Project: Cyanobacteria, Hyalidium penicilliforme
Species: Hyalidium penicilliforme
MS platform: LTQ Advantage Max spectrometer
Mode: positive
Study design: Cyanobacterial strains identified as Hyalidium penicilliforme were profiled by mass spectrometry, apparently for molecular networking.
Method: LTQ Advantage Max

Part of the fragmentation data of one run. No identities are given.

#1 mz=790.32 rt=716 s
MZ	RelativeIntensity
778.87	2
772.58	3
771.65	9
758.38	44
757.38	100
745.14	1
740.53	1
728.11	8
725.30	2
706.40	1
697.22	2
696.14	4
662.14	1
564.27	19
563.18	76
545.18	2
379.32	1
378.03	10

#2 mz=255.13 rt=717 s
MZ	RelativeIntensity
246.59	25
238.54	14
236.98	50
233.67	12
227.09	94
212.96	18
211.11	16
199.18	39
196.83	14
187.12	11
171.01	11
158.99	17
142.22	12
132.99	16
130.08	21
115.92	100
99.84	25
87.70	13

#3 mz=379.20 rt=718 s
MZ	RelativeIntensity
370.42	52
364.28	27
363.29	61
361.16	40
355.78	25
350.51	40
349.46	26
347.09	93
335.54	56
334.11	33
325.36	38
284.31	34
265.81	100
261.84	24
242.88	26
239.84	32
233.14	24
153.28	33

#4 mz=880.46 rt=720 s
MZ	RelativeIntensity
864.93	51
864.19	44
863.39	32
862.40	30
859.06	73
858.31	23
847.92	53
846.90	24
844.02	25
827.49	23
799.84	24
775.01	54
755.37	25
750.87	100
742.30	45
730.14	30
722.87	34
707.95	26

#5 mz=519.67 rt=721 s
MZ	RelativeIntensity
510.08	17
502.64	29
501.77	17
488.09	100
487.03	72
484.15	38
483.55	25
476.39	13
475.14	17
469.93	28
457.09	10
452.19	16
404.21	22
391.14	11
386.07	15
304.23	24
298.33	10
268.20	12

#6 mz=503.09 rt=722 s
MZ	RelativeIntensity
493.85	10
486.19	19
485.18	33
484.08	100
480.73	10
480.03	11
477.49	16
475.21	12
467.01	21
445.20	10
443.51	17
436.15	11
386.49	13
379.39	9
373.13	82
371.15	9
261.99	15
250.15	25

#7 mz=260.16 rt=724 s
MZ	RelativeIntensity
251.22	6
247.84	15
242.16	100
233.09	4
232.22	15
228.99	5
228.15	8
219.40	8
218.11	4
215.26	4
204.92	5
204.05	14
202.29	4
176.26	5
131.22	8
129.32	5
121.83	6
120.18	8

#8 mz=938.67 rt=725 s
MZ	RelativeIntensity
921.19	21
920.49	20
919.52	23
907.19	31
906.14	100
904.84	17
894.41	24
807.23	11
791.94	12
767.26	14
751.25	9
740.47	10
693.28	21
692.17	82
660.17	16
612.10	11
598.16	43
453.43	15

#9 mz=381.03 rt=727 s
MZ	RelativeIntensity
378.93	8
372.27	12
371.51	25
364.99	11
363.02	100
355.71	22
354.47	14
349.13	24
345.17	66
326.56	13
319.14	8
304.58	8
282.35	13
268.19	12
264.97	32
189.12	11
178.98	10
175.03	14

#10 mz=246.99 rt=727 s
MZ	RelativeIntensity
243.52	30
238.68	22
229.28	100
226.91	11
218.75	23
210.95	30
208.64	6
201.84	10
189.06	16
187.17	10
177.11	17
164.96	3
163.05	8
154.75	6
145.03	9
106.92	4
105.95	4
94.89	6

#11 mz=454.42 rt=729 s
MZ	RelativeIntensity
436.33	3
423.19	7
422.25	100
421.45	11
420.17	5
338.12	1
282.12	18
281.14	18
280.15	16
266.29	1

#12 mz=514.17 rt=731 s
MZ	RelativeIntensity
501.67	2
496.01	67
486.33	1
485.56	3
482.11	45
470.05	7
467.93	11
467.20	1
454.48	2
452.27	11
450.19	2
442.05	3
435.98	100
386.54	1
385.77	1
369.57	40
368.97	5
368.16	1

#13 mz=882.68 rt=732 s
MZ	RelativeIntensity
865.43	11
864.09	13
859.95	16
849.96	51
849.29	19
846.43	11
836.80	13
829.63	19
824.18	30
783.33	9
723.59	10
720.34	98
719.28	100
688.61	13
658.32	18
656.17	10
655.13	12
635.65	10

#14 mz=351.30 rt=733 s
MZ	RelativeIntensity
335.61	7
334.26	14
333.04	100
326.98	4
323.37	5
315.11	8
302.08	4
288.33	3
281.05	8
273.12	4
256.49	3
251.12	17
242.05	5
240.98	6
233.06	19
209.13	5
198.09	4
192.89	21

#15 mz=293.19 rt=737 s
MZ	RelativeIntensity
276.27	38
275.09	100
261.03	3
256.99	23
247.07	4
240.32	3
223.08	3
208.85	4
190.99	4
187.05	3
181.02	3
176.93	28
172.91	4
163.06	7
158.90	7
148.91	6
136.92	3
122.88	3

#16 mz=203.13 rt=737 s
MZ	RelativeIntensity
199.53	15
189.02	22
188.05	7
185.91	6
185.00	100
176.29	13
175.00	19
166.75	5
160.91	8
159.03	12
157.05	32
147.07	13
142.82	7
133.19	6
125.06	5
115.06	6
85.74	21
80.94	11

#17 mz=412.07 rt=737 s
MZ	RelativeIntensity
402.66	22
396.90	12
396.15	15
395.09	86
394.41	81
393.29	30
385.03	16
383.75	19
379.79	12
374.09	12
366.92	21
357.64	14
314.96	16
312.34	20
306.74	20
254.08	100
203.17	16
186.07	16

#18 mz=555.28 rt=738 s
MZ	RelativeIntensity
537.12	100
527.26	12
519.00	1
511.11	44
509.20	8
493.12	2
483.20	3
482.07	2
470.23	7
452.21	2
441.97	5
424.19	2
410.26	3
392.20	3
374.23	3
348.17	4
341.03	3
239.15	1

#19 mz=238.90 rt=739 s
MZ	RelativeIntensity
230.06	31
227.15	6
220.94	18
216.86	10
212.72	8
211.10	28
209.83	20
206.74	63
200.54	10
197.15	47
193.08	22
183.07	100
169.87	9
169.09	7
158.59	15
141.01	12
133.04	6
130.83	11

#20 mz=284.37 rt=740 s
MZ	RelativeIntensity
267.05	13
266.05	87
248.10	3
168.87	26
155.97	9
152.87	7
151.85	10
150.91	100
140.91	8
139.01	2
135.94	3
134.90	31
131.80	7
117.01	6
106.84	5
96.81	8
92.82	13
90.83	6

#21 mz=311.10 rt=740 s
MZ	RelativeIntensity
301.58	19
297.47	15
296.26	100
295.12	27
294.15	31
293.13	95
286.70	8
283.18	8
279.11	22
275.15	23
269.00	9
267.13	9
265.02	10
255.22	16
244.32	9
215.30	8
198.09	20
194.96	11

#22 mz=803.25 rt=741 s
MZ	RelativeIntensity
786.91	4
785.19	9
784.40	11
776.14	7
771.37	100
770.52	64
763.03	4
759.68	4
742.19	6
723.02	20
696.24	5
596.17	6
577.18	50
576.04	37
575.17	8
563.08	14
452.34	6
392.15	5

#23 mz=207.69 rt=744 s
MZ	RelativeIntensity
204.37	18
195.32	49
190.10	100
189.04	63
184.84	27
180.23	78
168.14	25
165.04	20
163.23	18
151.97	61
150.90	34
147.73	75
146.78	18
145.97	27
124.08	25
111.83	22
96.94	21
94.88	19

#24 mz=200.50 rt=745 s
MZ	RelativeIntensity
200.82	21
190.01	10
183.02	39
182.01	20
173.00	6
168.08	6
166.15	12
159.02	18
157.13	9
145.00	13
143.98	32
140.00	100
130.20	9
128.03	7
118.88	5
107.98	16
94.74	5
87.76	12

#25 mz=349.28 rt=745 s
MZ	RelativeIntensity
349.35	6
340.61	9
339.79	46
332.11	9
331.07	100
324.16	7
321.05	11
317.00	10
314.31	6
313.00	9
290.32	26
278.98	59
270.03	10
261.58	7
250.90	7
235.85	9
233.13	18
218.86	25

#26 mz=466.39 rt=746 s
MZ	RelativeIntensity
449.17	13
448.19	100
435.31	11
434.25	55
422.28	5
419.25	4
406.33	3
404.32	3
390.37	16
362.56	4
352.21	4
343.23	8
334.92	4
301.33	4
297.10	6
294.24	6
280.30	20
279.68	6

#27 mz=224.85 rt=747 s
MZ	RelativeIntensity
219.23	39
209.87	46
209.08	59
208.04	13
207.03	100
202.60	11
196.99	35
192.19	15
188.75	18
183.11	20
180.76	16
166.99	15
165.06	21
160.88	11
146.96	11
140.96	15
123.04	18
108.90	12

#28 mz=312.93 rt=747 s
MZ	RelativeIntensity
306.71	5
304.08	8
303.37	12
299.06	5
298.28	9
296.27	5
295.20	23
294.39	16
291.05	5
280.19	5
273.10	7
266.96	5
248.79	10
238.69	9
237.98	9
204.74	100
148.90	39
90.95	7

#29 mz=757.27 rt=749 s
MZ	RelativeIntensity
740.12	4
739.24	100
738.53	16
725.41	37
724.75	4
717.72	2
707.21	6
698.40	3
630.38	2
608.79	5
607.62	2
545.19	11
531.11	51
513.05	18
496.11	2
482.18	2
374.06	15
360.06	3

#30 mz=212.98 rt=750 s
MZ	RelativeIntensity
198.09	10
194.96	100
193.99	12
185.00	43
183.21	7
181.21	16
176.95	34
156.91	22
156.25	9
152.65	8
144.49	7
142.87	18
139.03	15
130.94	7
121.85	8
118.93	9
85.00	8
82.82	12
